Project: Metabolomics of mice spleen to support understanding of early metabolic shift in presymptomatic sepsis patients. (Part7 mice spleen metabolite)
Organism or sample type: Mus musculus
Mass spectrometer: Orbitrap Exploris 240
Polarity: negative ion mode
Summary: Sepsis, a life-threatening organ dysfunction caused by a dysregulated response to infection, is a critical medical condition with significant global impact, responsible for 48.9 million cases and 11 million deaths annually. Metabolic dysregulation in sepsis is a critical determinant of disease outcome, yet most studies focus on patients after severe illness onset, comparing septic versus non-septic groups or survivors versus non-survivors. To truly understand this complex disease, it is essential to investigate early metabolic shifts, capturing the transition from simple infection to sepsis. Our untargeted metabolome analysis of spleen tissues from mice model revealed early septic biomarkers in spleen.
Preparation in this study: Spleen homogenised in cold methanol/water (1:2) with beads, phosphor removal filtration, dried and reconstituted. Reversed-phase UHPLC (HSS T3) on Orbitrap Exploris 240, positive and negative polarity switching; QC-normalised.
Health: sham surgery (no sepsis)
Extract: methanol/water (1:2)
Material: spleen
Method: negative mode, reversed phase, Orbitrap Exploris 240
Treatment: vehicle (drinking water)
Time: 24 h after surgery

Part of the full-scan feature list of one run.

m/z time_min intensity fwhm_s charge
204.018 8.39 5.2e4 54 -
530.792 8.39 4.7e4 21 -
223.901 8.40 1.1e5 6 -
586.818 8.41 5.4e4 32 -
343.260 8.42 3.0e5 3 1
123.878 8.42 9.9e4 55 -
437.222 8.43 5.1e4 3 -
342.854 8.43 4.6e4 55 -
328.213 8.44 1.8e5 3 -
228.846 8.44 1.6e5 42 -
159.897 8.44 1.3e5 57 -
312.837 8.44 4.8e4 9 -
102.934 8.45 8.5e4 3 -
213.873 8.45 7.6e4 54 -
593.796 8.45 6.3e4 25 -
624.707 8.45 4.6e4 83 -
158.908 8.46 2.1e5 58 -
219.951 8.46 9.3e4 19 -
209.923 8.46 8.0e4 55 -
724.703 8.46 5.6e4 28 -
299.234 8.47 9.9e4 3 -
271.893 8.47 7.3e4 63 -
297.827 8.47 7.0e4 66 -
93.909 8.47 5.2e4 44 -
88.933 8.47 5.0e4 37 -
498.785 8.47 4.9e4 61 -
239.067 8.48 3.8e5 4 -
216.864 8.48 7.6e4 51 -
604.792 8.48 4.5e4 63 -
375.843 8.50 5.7e4 63 -
387.286 8.51 6.8e4 3 -
269.877 8.51 5.1e4 23 -
333.136 8.52 1.9e5 3 -
223.901 8.52 1.1e5 5 -
401.123 8.52 1.0e5 3 -
517.968 8.52 8.5e4 3 -
615.041 8.52 6.5e4 3 -
479.066 8.52 6.3e4 3 -
508.874 8.52 5.4e4 57 -
350.125 8.53 1.6e5 3 -
670.780 8.53 7.4e4 53 -
102.933 8.53 7.0e4 3 -
210.867 8.53 5.9e4 61 -
190.888 8.53 5.1e4 26 -
205.014 8.54 7.6e4 60 -
473.836 8.54 7.1e4 79 -
103.920 8.54 5.4e4 55 -
307.856 8.55 2.6e5 76 -
243.890 8.55 1.8e5 64 -
173.909 8.55 6.7e4 44 -
353.849 8.55 6.0e4 63 -
237.873 8.55 5.1e4 43 -
199.887 8.55 4.5e4 74 -
201.889 8.56 4.1e5 64 -
121.923 8.56 5.1e4 23 -
238.875 8.57 3.3e5 59 -
143.935 8.57 1.5e5 64 -
433.128 8.57 6.1e4 5 -
193.857 8.57 5.8e4 41 -
190.933 8.57 5.6e4 70 -
484.834 8.57 5.0e4 68 -
365.140 8.58 1.7e5 5 -
302.912 8.58 6.8e4 26 -
511.071 8.58 5.4e4 7 -
203.886 8.59 2.5e5 63 -
240.872 8.59 1.2e5 41 -
184.856 8.59 6.1e4 13 -
174.908 8.59 6.0e4 59 -
205.883 8.59 5.4e4 21 -
382.131 8.59 5.2e4 5 -
443.083 8.59 5.1e4 7 -
148.879 8.61 4.0e5 58 -
207.837 8.61 3.0e5 57 -
205.840 8.61 3.0e5 55 -
248.904 8.61 2.9e5 63 -
142.914 8.61 2.5e5 49 -
119.908 8.61 2.5e5 14 -
157.899 8.61 2.3e5 59 -
233.930 8.61 1.9e5 174 -
252.916 8.61 1.9e5 58 -
226.892 8.61 1.8e5 57 -
214.867 8.61 1.6e5 42 -
219.863 8.61 1.6e5 57 -
150.877 8.61 1.4e5 57 -
186.904 8.61 1.4e5 62 -
238.937 8.61 1.2e5 64 -
293.885 8.61 1.1e5 25 -
200.859 8.61 9.2e4 6 -
371.901 8.61 9.1e4 80 -
281.903 8.61 8.5e4 41 -
121.905 8.61 7.6e4 20 -
241.914 8.61 7.4e4 7 -
183.856 8.61 7.3e4 14 -
191.860 8.61 6.5e4 43 -
147.947 8.61 6.4e4 32 -
127.942 8.61 5.1e4 25 -
165.844 8.61 4.8e4 37 -
83.931 8.61 4.7e4 18 -
213.915 8.62 4.2e5 66 -
289.934 8.62 2.2e5 63 -
279.906 8.62 1.9e5 52 -
163.847 8.62 1.3e5 44 -
602.793 8.62 1.0e5 61 -
122.894 8.62 8.5e4 61 -
554.720 8.62 7.7e4 22 -
146.931 8.62 6.8e4 45 -
207.968 8.62 4.8e4 67 -
338.874 8.62 4.5e4 29 -
278.890 8.62 4.5e4 19 -
106.944 8.62 4.4e4 55 -
133.907 8.63 1.7e5 57 -
792.690 8.63 1.0e5 73 -
656.715 8.63 8.0e4 22 -
102.934 8.63 7.2e4 9 -
233.155 8.63 5.1e4 5 -
274.960 8.63 4.4e4 15 -
223.901 8.64 1.1e5 12 -
511.828 8.64 6.6e4 18 -
556.765 8.64 5.3e4 16 -
171.879 8.64 4.8e4 47 -
170.910 8.65 7.2e4 16 -
172.909 8.65 5.2e4 26 -
497.850 8.65 4.7e4 29 -
129.867 8.66 1.6e5 56 -
521.774 8.66 1.2e5 89 -
114.918 8.66 1.0e5 61 -
462.805 8.66 8.9e4 101 -
125.899 8.66 8.3e4 53 -
514.893 8.66 5.5e4 62 -
212.921 8.66 4.8e4 16 -
162.893 8.67 5.2e4 63 -
242.944 8.68 1.7e5 92 -
622.761 8.68 5.8e4 63 -
313.239 8.69 2.6e5 3 -
458.161 8.69 1.1e5 3 -
271.929 8.69 8.1e4 67 -
534.781 8.69 5.7e4 80 -
180.906 8.70 8.4e4 53 -
448.132 8.70 7.9e4 3 -
530.867 8.70 6.5e4 88 -
165.933 8.70 5.6e4 45 -
178.911 8.70 4.5e4 50 -
192.993 8.71 3.6e5 66 -
548.798 8.71 5.3e4 61 -
283.856 8.71 4.6e4 47 -
524.776 8.73 4.8e4 63 -
526.851 8.74 5.0e4 49 -
161.894 8.74 4.8e4 57 -
223.901 8.75 8.7e4 5 -
384.861 8.75 6.4e4 13 -
102.934 8.78 7.5e4 5 -
569.206 8.79 1.8e5 6 -
197.963 8.79 1.7e5 10 -
101.981 8.79 6.6e4 13 -
559.176 8.80 2.1e5 5 -
624.215 8.80 2.1e5 5 -
403.953 8.80 2.0e5 6 1
395.903 8.80 1.4e5 8 -
574.144 8.80 1.1e5 3 -
376.891 8.80 9.9e4 7 -
229.937 8.80 9.5e4 9 -
683.255 8.80 8.8e4 5 -
572.147 8.80 8.0e4 3 -
569.306 8.80 7.1e4 3 -
495.267 8.80 6.1e4 4 -
669.162 8.80 6.1e4 3 -
649.131 8.80 5.5e4 3 -
104.929 8.80 5.3e4 55 -
174.952 8.80 5.0e4 36 -
540.234 8.81 4.2e5 4 1
657.161 8.81 3.7e5 4 1
912.507 8.81 3.5e5 3 1
130.944 8.81 3.4e5 371 -
693.211 8.81 3.1e5 5 1
559.236 8.81 2.9e5 4 1
538.167 8.81 2.8e5 5 1
421.227 8.81 2.7e5 4 1
541.264 8.81 2.7e5 4 1
537.175 8.81 2.6e5 4 -
527.275 8.81 2.1e5 5 1
923.544 8.81 2.1e5 3 1
913.586 8.81 2.0e5 3 1
410.299 8.81 2.0e5 4 -
725.149 8.81 1.9e5 5 -
609.251 8.81 1.8e5 5 1
456.304 8.81 1.7e5 3 -
501.202 8.81 1.7e5 3 -
265.148 8.81 1.6e5 4 -
203.082 8.81 1.5e5 3 -
565.239 8.81 1.5e5 4 1
560.183 8.81 1.5e5 4 -
692.204 8.81 1.4e5 5 -
598.240 8.81 1.3e5 3 1
715.200 8.81 1.3e5 5 -
91.514 8.81 1.3e5 3 -
496.284 8.81 1.2e5 3 -
523.289 8.81 1.2e5 3 -
761.199 8.81 1.2e5 5 1
494.229 8.81 1.2e5 3 -
110.976 8.81 1.2e5 6 -
